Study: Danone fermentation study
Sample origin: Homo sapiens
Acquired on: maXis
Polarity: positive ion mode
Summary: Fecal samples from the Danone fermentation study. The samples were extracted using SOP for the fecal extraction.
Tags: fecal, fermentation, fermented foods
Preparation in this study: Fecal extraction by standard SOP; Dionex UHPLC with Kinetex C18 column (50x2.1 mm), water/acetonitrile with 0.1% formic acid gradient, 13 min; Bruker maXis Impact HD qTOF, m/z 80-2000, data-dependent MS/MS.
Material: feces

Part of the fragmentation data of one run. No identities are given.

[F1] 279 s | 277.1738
81.0689(0.11) | 93.0674(0.05) | 96.0851(0.08) | 111.0451(0.09) | 121.0985(0.07) | 123.1124(0.11) | 125.0529(0.10) | 125.0927(0.05) | 126.0882(0.06) | 135.0779(0.06) | 135.1118(0.07) | 137.0731(0.08) | 151.0756(0.11) | 173.1407(0.06) | 187.0921(0.07) | 205.1571(0.07) | 217.1694(0.08) | 218.1583(0.09) | 219.1801(0.11) | 221.0703(0.07) | 221.0947(0.10) | 224.1286(0.07) | 241.0753(0.05) | 250.1110(0.08) | 254.1414(0.07) | 257.1644(0.06) | 261.1880(0.14) | 277.1744(1.00)

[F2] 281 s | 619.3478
145.0990(0.06) | 148.0740(0.18) | 180.1009(0.34) | 202.0829(0.35) | 206.1156(0.15) | 213.1097(0.10) | 221.1363(0.06) | 227.1301(0.19) | 305.1826(0.06) | 315.1081(0.08) | 315.1687(0.61) | 316.1717(0.14) | 317.1708(0.05) | 327.1659(0.32) | 328.1613(0.06) | 337.1055(0.06) | 387.1882(0.05) | 401.2277(0.08) | 412.2002(0.05) | 415.2303(0.12) | 431.2220(0.07) | 445.2413(0.05) | 555.3154(0.08) | 581.2957(0.06) | 599.3405(0.06) | 601.3204(0.05) | 617.3364(0.10) | 619.3522(1.00)

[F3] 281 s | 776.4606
81.0340(0.06) | 176.2278(0.04) | 180.1003(1.00) | 181.1034(0.07) | 227.1243(0.05) | 245.0809(0.04) | 257.1326(0.04) | 299.1730(0.04) | 303.1652(0.19) | 304.1724(0.11) | 305.1832(0.36) | 306.1948(0.07) | 359.1979(0.39) | 360.2026(0.10) | 364.1808(0.05) | 443.0902(0.04) | 459.2781(0.04) | 463.2337(0.05) | 472.2951(0.05) | 484.2850(0.97) | 485.2139(0.06) | 485.2759(0.24) | 486.2859(0.10) | 539.2272(0.06) | 650.3690(0.05) | 769.3456(0.06) | 774.4440(0.07) | 776.4594(0.11)

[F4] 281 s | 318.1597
105.0341(0.17) | 110.0947(0.08) | 113.0539(0.08) | 118.9093(0.09) | 121.0952(0.08) | 127.0908(0.10) | 131.0022(0.09) | 131.0809(0.08) | 149.0592(0.57) | 150.0599(0.31) | 152.0959(0.10) | 160.0747(0.08) | 168.9921(0.11) | 180.1012(1.00) | 181.0959(0.11) | 191.1799(0.12) | 199.1005(0.10) | 206.0449(0.21) | 207.0537(0.09) | 211.1952(0.11) | 224.0587(0.25) | 225.0657(0.21) | 242.0678(0.21) | 243.0249(0.10) | 251.0612(0.09) | 281.1678(0.09) | 299.1951(0.13) | 318.1596(0.09)

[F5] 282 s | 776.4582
126.0927(0.05) | 165.0884(0.05) | 180.1005(0.89) | 181.1049(0.10) | 212.1282(0.04) | 286.1618(0.05) | 303.1703(0.12) | 305.1875(0.19) | 306.1919(0.09) | 349.2462(0.04) | 352.1814(0.04) | 359.1962(0.39) | 360.2058(0.06) | 434.1833(0.04) | 435.2716(0.06) | 463.2497(0.05) | 470.2753(0.04) | 472.2853(0.05) | 475.2501(0.04) | 484.1885(0.05) | 484.2785(1.00) | 485.2834(0.29) | 694.3840(0.04) | 773.4168(0.10) | 774.5205(0.04)

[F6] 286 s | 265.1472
89.0217(0.33) | 108.0499(0.37) | 112.0462(0.33) | 120.0777(0.30) | 121.1034(0.30) | 127.1136(0.40) | 131.0502(0.30) | 133.0980(0.36) | 137.0552(0.33) | 147.0742(0.48) | 167.0232(0.36) | 174.0759(0.42) | 187.1242(0.30) | 194.1146(0.30) | 199.1497(0.31) | 215.0281(0.30) | 218.1254(0.38) | 218.9512(0.34) | 223.1075(1.00) | 224.1349(0.86) | 225.0843(0.38) | 233.1742(0.36) | 235.1050(0.38) | 241.1200(0.47) | 245.1122(0.34) | 253.1279(0.34) | 253.9715(0.42) | 259.0812(0.34)

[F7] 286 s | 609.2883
97.1002(0.03) | 162.0871(0.03) | 209.0744(0.06) | 213.1127(0.03) | 293.1636(0.02) | 321.1313(0.03) | 331.6507(0.02) | 337.1072(0.09) | 338.1004(0.03) | 362.1779(0.03) | 367.1868(0.03) | 388.2415(0.02) | 421.1775(0.04) | 423.1931(0.07) | 424.2075(0.02) | 435.1974(0.08) | 437.2471(0.02) | 500.2650(0.03) | 507.2956(0.03) | 539.2803(0.03) | 553.3454(0.03) | 588.3367(0.03) | 598.4479(0.03) | 606.3915(0.05) | 607.2922(0.07) | 607.3375(0.07) | 607.3824(0.07) | 609.2872(1.00)

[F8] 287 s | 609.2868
125.0956(0.04) | 126.0600(0.04) | 144.1033(0.04) | 161.0988(0.04) | 168.1079(0.04) | 209.0820(0.06) | 223.1362(0.04) | 254.1122(0.03) | 291.1895(0.04) | 299.1551(0.05) | 314.0908(0.04) | 315.2292(0.04) | 337.0978(0.04) | 349.2025(0.05) | 366.1697(0.07) | 391.6917(0.04) | 421.1882(0.14) | 423.1980(0.08) | 435.1993(0.04) | 450.2717(0.04) | 458.2471(0.03) | 590.0840(0.04) | 606.3018(0.04) | 606.3298(0.04) | 606.3925(0.07) | 607.2610(0.07) | 607.3171(0.15) | 609.2856(1.00)

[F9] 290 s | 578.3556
183.8820(0.22) | 189.1083(0.35) | 227.1278(0.43) | 245.0618(0.18) | 245.1402(0.35) | 261.1115(0.38) | 279.1971(0.20) | 336.9843(0.17) | 337.1061(1.00) | 338.1017(0.17) | 365.1316(0.57) | 365.1900(0.18) | 366.1400(0.21) | 397.2129(0.21) | 401.2089(0.27) | 435.2075(0.16) | 445.2937(0.22) | 463.2707(0.23) | 477.2444(0.18) | 479.2191(0.19) | 518.2408(0.17) | 525.3039(0.21) | 543.3131(0.33) | 559.2946(0.19) | 575.3145(0.60) | 575.4039(0.18) | 576.3038(0.45) | 578.3579(0.31)

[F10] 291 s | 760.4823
107.0767(0.10) | 148.0614(0.08) | 199.1105(0.09) | 227.1097(0.12) | 227.1278(0.12) | 275.1994(0.08) | 365.1354(0.11) | 389.2160(0.08) | 411.3166(0.10) | 415.2337(0.15) | 419.2429(0.09) | 429.2560(0.09) | 444.2799(0.15) | 444.4680(0.08) | 445.2570(0.09) | 449.1929(0.08) | 450.2542(0.13) | 465.2853(0.11) | 475.1784(0.10) | 475.7855(0.09) | 533.2267(0.08) | 569.2803(0.12) | 707.4259(0.08) | 708.4353(0.08) | 742.4746(0.12) | 757.3254(0.14) | 758.5019(0.10) | 760.4853(1.00)

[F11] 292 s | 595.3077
123.0901(0.04) | 125.0922(0.03) | 151.0714(0.04) | 180.1007(0.07) | 189.1060(0.03) | 209.0768(0.10) | 211.0952(0.05) | 227.1274(0.04) | 265.1575(0.03) | 279.1549(0.16) | 280.1623(0.03) | 333.1935(0.04) | 337.1050(0.24) | 338.1088(0.06) | 345.1768(0.05) | 379.2030(0.04) | 407.1980(0.07) | 421.1705(0.03) | 425.2627(0.03) | 435.1910(0.05) | 470.2610(0.05) | 592.3257(0.06) | 592.4025(0.08) | 593.1820(0.03) | 593.2959(0.11) | 593.3510(0.07) | 593.3945(0.07) | 595.3100(1.00)

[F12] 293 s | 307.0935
107.0833(0.07) | 109.0596(0.07) | 119.0802(0.06) | 121.0994(0.06) | 125.0817(0.07) | 127.0548(0.08) | 133.1040(0.07) | 147.0959(0.08) | 148.1244(0.07) | 160.0923(0.11) | 165.9957(0.07) | 171.0982(0.06) | 191.0684(0.06) | 193.0350(0.08) | 195.1400(0.08) | 212.1143(0.06) | 225.1033(0.09) | 231.1459(0.07) | 232.1029(0.07) | 245.1945(0.08) | 257.1564(0.06) | 271.0566(0.08) | 271.0919(0.09) | 288.8775(0.08) | 290.2199(0.13) | 291.1984(0.11) | 305.1735(0.23) | 307.0960(1.00)

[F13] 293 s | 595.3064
117.0866(0.08) | 119.0848(0.07) | 175.1314(0.10) | 180.1002(0.12) | 183.0871(0.09) | 201.1262(0.07) | 209.1191(0.08) | 228.1365(0.08) | 279.1636(0.12) | 281.1720(0.10) | 291.1601(0.08) | 304.2272(0.07) | 337.1008(0.18) | 351.1992(0.10) | 407.2009(0.16) | 409.2229(0.08) | 435.2006(0.08) | 463.3063(0.07) | 470.2817(0.09) | 471.2580(0.10) | 473.2791(0.09) | 555.7542(0.09) | 572.1169(0.07) | 592.3165(0.12) | 592.4105(0.22) | 593.3330(0.60) | 593.4080(0.13) | 595.3092(1.00)

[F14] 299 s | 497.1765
95.0446(0.05) | 113.0607(0.05) | 132.0858(0.05) | 133.0995(0.07) | 146.1037(0.05) | 159.1176(0.04) | 227.1221(0.07) | 233.0801(0.06) | 253.1368(0.04) | 269.1822(0.04) | 273.0990(0.04) | 277.0626(0.10) | 323.2206(0.06) | 327.2345(0.04) | 361.2647(0.04) | 381.0968(0.08) | 440.2917(0.05) | 459.3080(0.06) | 461.3221(0.04) | 463.3697(0.05) | 477.3189(0.04) | 479.3474(0.06) | 481.2820(0.04) | 494.2789(0.05) | 494.3015(0.05) | 495.2657(0.06) | 495.2958(0.04) | 497.1792(1.00)

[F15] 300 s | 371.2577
119.0856(0.06) | 131.0865(0.05) | 133.0991(0.08) | 143.0853(0.05) | 145.1014(0.19) | 147.1160(0.48) | 148.1195(0.06) | 157.1034(0.07) | 159.1161(0.10) | 161.1332(0.09) | 171.1167(0.07) | 183.1186(0.06) | 185.1310(0.07) | 197.1318(0.08) | 199.1482(0.20) | 211.1464(0.08) | 213.1596(0.12) | 214.1625(0.06) | 229.1577(0.05) | 243.1399(0.06) | 307.2437(0.10) | 308.2419(0.07) | 325.2523(0.82) | 326.2563(0.18) | 335.2354(0.20) | 353.2472(0.31) | 354.2501(0.08) | 371.2588(1.00)

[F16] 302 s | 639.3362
113.0823(0.08) | 127.0756(0.08) | 139.0986(0.07) | 141.0834(0.07) | 160.1044(0.10) | 166.1174(0.09) | 168.1009(0.10) | 171.1118(0.07) | 180.0723(0.07) | 212.1192(0.10) | 213.1169(0.07) | 217.1130(0.07) | 266.1345(0.08) | 319.1041(0.08) | 331.1895(0.08) | 337.1077(0.19) | 340.1552(0.08) | 347.2165(0.08) | 358.8479(0.10) | 365.2476(0.08) | 507.4980(0.07) | 603.6562(0.08) | 636.2972(0.09) | 636.3593(0.16) | 636.4389(0.29) | 637.3265(0.33) | 637.3987(0.13) | 639.3388(1.00)

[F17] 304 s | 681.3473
245.0706(0.04) | 267.1193(0.09) | 337.1022(0.59) | 337.2352(0.06) | 338.1084(0.15) | 365.0717(0.07) | 365.1358(1.00) | 366.1407(0.26) | 367.1360(0.05) | 437.1856(0.07) | 493.2346(0.06) | 679.3374(0.11) | 679.3902(0.06) | 679.4694(0.17) | 681.3459(0.80)

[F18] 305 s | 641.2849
79.0542(0.02) | 125.0945(0.04) | 171.1004(0.04) | 227.0573(0.11) | 227.1276(0.27) | 228.1372(0.05) | 245.0670(0.24) | 263.0809(0.18) | 265.0852(0.03) | 301.0952(0.07) | 337.1040(0.12) | 343.1931(0.03) | 396.2040(0.02) | 397.2109(0.02) | 415.1642(0.04) | 453.1774(0.25) | 454.1850(0.03) | 471.1904(0.08) | 472.1857(0.04) | 595.6888(0.03) | 605.4157(0.03) | 609.3655(0.04) | 637.3679(0.03) | 638.3969(0.02) | 638.4450(0.02) | 639.2832(0.04) | 639.3386(0.09) | 641.2857(1.00)

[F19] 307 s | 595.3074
137.0949(0.05) | 162.0568(0.06) | 173.1152(0.07) | 193.1213(0.05) | 210.1096(0.05) | 219.1395(0.06) | 229.1515(0.07) | 263.0775(0.06) | 267.1281(0.05) | 278.1722(0.06) | 303.1720(0.06) | 338.1101(0.08) | 352.1815(0.05) | 353.2124(0.08) | 407.2010(0.09) | 408.2109(0.06) | 437.2093(0.06) | 451.1466(0.05) | 470.2591(0.06) | 550.7606(0.06) | 557.3318(0.07) | 581.3285(0.07) | 592.2187(0.06) | 592.3189(0.07) | 592.3815(0.10) | 593.3239(0.39) | 593.3945(0.15) | 595.3065(1.00)

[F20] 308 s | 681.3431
267.1206(0.09) | 337.1028(0.54) | 337.2343(0.05) | 338.1082(0.09) | 365.1360(1.00) | 365.1823(0.06) | 366.1394(0.30) | 367.1405(0.05) | 367.2088(0.04) | 437.2158(0.06) | 493.2431(0.13) | 646.3346(0.04) | 679.3326(0.04) | 679.3897(0.07) | 679.4504(0.18) | 681.3465(0.93)

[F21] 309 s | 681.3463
321.2020(0.06) | 337.1049(0.45) | 338.1074(0.17) | 365.0907(0.04) | 365.1357(1.00) | 366.1369(0.18) | 366.2403(0.04) | 381.1296(0.06) | 679.3369(0.07) | 679.4597(0.12) | 681.3436(0.29)

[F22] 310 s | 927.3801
129.0674(0.10) | 155.0802(0.06) | 169.0760(0.05) | 171.1166(0.10) | 193.0969(0.06) | 227.1303(0.05) | 305.1807(0.08) | 317.1351(0.06) | 321.9257(0.05) | 365.2095(0.08) | 426.2542(0.05) | 471.2074(0.06) | 478.2596(0.05) | 507.2201(0.06) | 569.3652(0.06) | 611.3943(0.05) | 678.9740(0.06) | 687.2952(0.07) | 747.3244(0.06) | 748.3190(0.05) | 791.0020(0.05) | 807.3481(0.08) | 867.3629(0.23) | 868.3680(0.06) | 923.0148(0.65) | 923.5172(0.08) | 924.0071(0.35) | 927.3867(1.00)

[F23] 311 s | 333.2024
149.0583(1.00) | 150.0612(0.10) | 331.1863(0.08) | 333.2029(0.23)

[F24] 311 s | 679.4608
335.1875(0.05) | 335.2181(0.04) | 337.0545(0.04) | 337.1019(0.47) | 338.1082(0.15) | 363.1181(0.04) | 365.1332(1.00) | 365.2266(0.08) | 366.1353(0.33) | 431.1794(0.04) | 677.4044(0.05) | 679.4613(0.77)

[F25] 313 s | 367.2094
365.1338(1.00) | 365.1993(0.06) | 365.2275(0.09) | 367.2077(0.26)

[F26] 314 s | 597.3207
109.1003(0.03) | 123.1095(0.03) | 149.0949(0.04) | 150.0997(0.03) | 180.0959(0.04) | 181.0547(0.05) | 209.0747(0.03) | 211.0971(0.03) | 227.1337(0.05) | 229.1278(0.03) | 245.1380(0.04) | 249.1914(0.03) | 262.1647(0.04) | 283.1505(0.03) | 337.1016(0.04) | 353.1931(0.03) | 360.1370(0.03) | 382.1779(0.04) | 397.2152(0.03) | 407.2052(0.03) | 470.2748(0.04) | 549.3553(0.04) | 559.1834(0.03) | 578.3369(0.03) | 594.3197(0.06) | 594.4113(0.03) | 595.3075(0.45) | 597.3238(1.00)

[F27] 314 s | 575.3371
125.0958(0.14) | 126.0906(0.10) | 189.1098(0.31) | 213.1134(0.13) | 227.1277(1.00) | 233.0772(0.13) | 241.1427(0.08) | 245.1375(0.29) | 261.1046(0.29) | 335.2088(0.13) | 337.1072(0.42) | 338.1113(0.15) | 365.1274(0.20) | 369.1640(0.09) | 369.2216(0.12) | 385.2130(0.12) | 387.2249(0.13) | 415.2386(0.17) | 537.3470(0.12) | 539.3269(0.21) | 541.3304(0.14) | 555.3220(0.15) | 556.3227(0.08) | 557.3311(0.61) | 558.3400(0.30) | 572.3494(0.08) | 573.2972(0.15) | 573.3745(0.09)

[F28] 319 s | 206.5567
92.9994(0.05) | 105.0319(1.00) | 106.0359(0.09) | 137.0815(0.05) | 147.9824(0.07) | 148.0833(0.17) | 150.9759(0.05) | 151.9485(0.04) | 160.9909(0.10) | 165.1093(0.23) | 166.0953(0.06) | 179.0005(0.23) | 195.0491(0.25) | 197.0108(0.17) | 199.1511(0.11) | 201.0057(0.05) | 204.0485(0.11)

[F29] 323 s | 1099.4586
147.0761(0.04) | 230.1116(0.04) | 287.0563(0.06) | 334.2139(0.04) | 357.2218(0.06) | 373.2232(0.04) | 477.2539(0.04) | 536.3044(0.05) | 537.2985(0.04) | 538.2789(0.04) | 619.2960(0.04) | 643.3647(0.04) | 679.3102(0.04) | 712.7666(0.05) | 751.3958(0.04) | 752.3427(0.04) | 778.3809(0.04) | 799.3632(0.08) | 800.3571(0.04) | 859.3685(0.09) | 919.3800(0.04) | 920.4097(0.08) | 979.4428(0.12) | 981.4261(0.04) | 1039.4330(0.12) | 1040.4615(0.08) | 1095.5446(0.04) | 1099.4673(1.00)

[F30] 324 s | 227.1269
85.0620(0.07) | 97.0986(0.07) | 101.0467(0.08) | 105.0338(0.12) | 107.0362(0.06) | 110.0940(0.07) | 121.0468(0.08) | 139.1207(0.09) | 141.0887(0.06) | 148.0621(0.08) | 149.0764(0.05) | 149.1381(0.08) | 160.9897(0.05) | 167.1047(0.07) | 167.1483(0.06) | 172.1057(0.07) | 184.9532(0.06) | 185.9743(0.06) | 193.0642(0.07) | 197.0096(0.05) | 202.1201(0.09) | 218.1183(0.08) | 227.1267(1.00)
